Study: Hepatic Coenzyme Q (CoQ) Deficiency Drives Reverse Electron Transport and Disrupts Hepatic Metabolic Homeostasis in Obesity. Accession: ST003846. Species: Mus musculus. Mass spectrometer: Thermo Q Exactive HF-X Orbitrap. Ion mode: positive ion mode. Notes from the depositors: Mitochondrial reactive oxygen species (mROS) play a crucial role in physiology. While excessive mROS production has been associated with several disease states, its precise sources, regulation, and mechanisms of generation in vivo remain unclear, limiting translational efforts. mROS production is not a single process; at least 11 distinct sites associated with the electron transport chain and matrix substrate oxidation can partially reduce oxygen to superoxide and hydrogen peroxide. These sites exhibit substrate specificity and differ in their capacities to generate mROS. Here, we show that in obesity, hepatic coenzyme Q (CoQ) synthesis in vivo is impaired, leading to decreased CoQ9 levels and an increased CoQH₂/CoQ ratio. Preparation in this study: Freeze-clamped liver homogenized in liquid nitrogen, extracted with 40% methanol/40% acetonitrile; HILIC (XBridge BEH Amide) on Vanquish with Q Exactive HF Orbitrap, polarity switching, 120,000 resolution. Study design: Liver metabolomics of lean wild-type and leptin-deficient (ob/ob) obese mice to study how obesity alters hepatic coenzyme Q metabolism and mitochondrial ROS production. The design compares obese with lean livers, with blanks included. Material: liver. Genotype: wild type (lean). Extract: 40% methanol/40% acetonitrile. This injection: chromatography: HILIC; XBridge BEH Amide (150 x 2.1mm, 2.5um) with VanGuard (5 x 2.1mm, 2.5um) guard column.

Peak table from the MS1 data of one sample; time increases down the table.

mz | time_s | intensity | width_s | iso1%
839.022 | 273 | 2.3e4 | 18 | -
290.157 | 275 | 1.0e5 | 14 | -
273.121 | 275 | 8.9e4 | 9 | -
222.071 | 275 | 7.6e4 | 11 | -
298.057 | 275 | 4.3e4 | 10 | -
136.022 | 275 | 2.7e4 | 46 | -
377.088 | 275 | 2.7e4 | 10 | -
170.989 | 275 | 2.3e4 | 51 | -
80.050 | 275 | 2.3e4 | 19 | -
233.051 | 275 | 2.3e4 | 6 | -
304.074 | 275 | 1.8e4 | 11 | -
118.064 | 276 | 2.1e5 | 8 | -
441.997 | 276 | 8.7e4 | 40 | -
140.039 | 276 | 3.2e4 | 9 | -
118.064 | 277 | 1.4e5 | 4 | -
125.108 | 277 | 7.1e4 | 6 | -
222.038 | 277 | 4.4e4 | 19 | -
398.900 | 277 | 3.8e4 | 6 | -
317.045 | 277 | 2.4e4 | 7 | -
253.037 | 277 | 1.9e4 | 13 | -
102.128 | 278 | 1.8e5 | 9 | -
176.066 | 278 | 1.8e5 | 10 | -
118.063 | 278 | 1.7e5 | 5 | -
130.086 | 278 | 1.3e5 | 12 | -
230.070 | 278 | 3.3e4 | 14 | -
252.052 | 278 | 3.0e4 | 9 | -
323.062 | 278 | 2.9e4 | 8 | -
295.063 | 278 | 1.8e4 | 5 | -
209.979 | 280 | 9.9e4 | 21 | -
246.181 | 280 | 8.2e4 | 5 | -
463.979 | 280 | 6.9e4 | 30 | -
322.847 | 280 | 4.8e4 | 13 | -
104.071 | 280 | 4.7e4 | 13 | -
192.888 | 280 | 3.0e4 | 13 | -
131.086 | 280 | 2.7e4 | 195 | -
275.950 | 280 | 2.6e4 | 16 | -
334.055 | 280 | 2.3e4 | 9 | -
392.288 | 280 | 2.3e4 | 18 | -
476.204 | 280 | 2.1e4 | 9 | -
318.978 | 280 | 1.9e4 | 30 | -
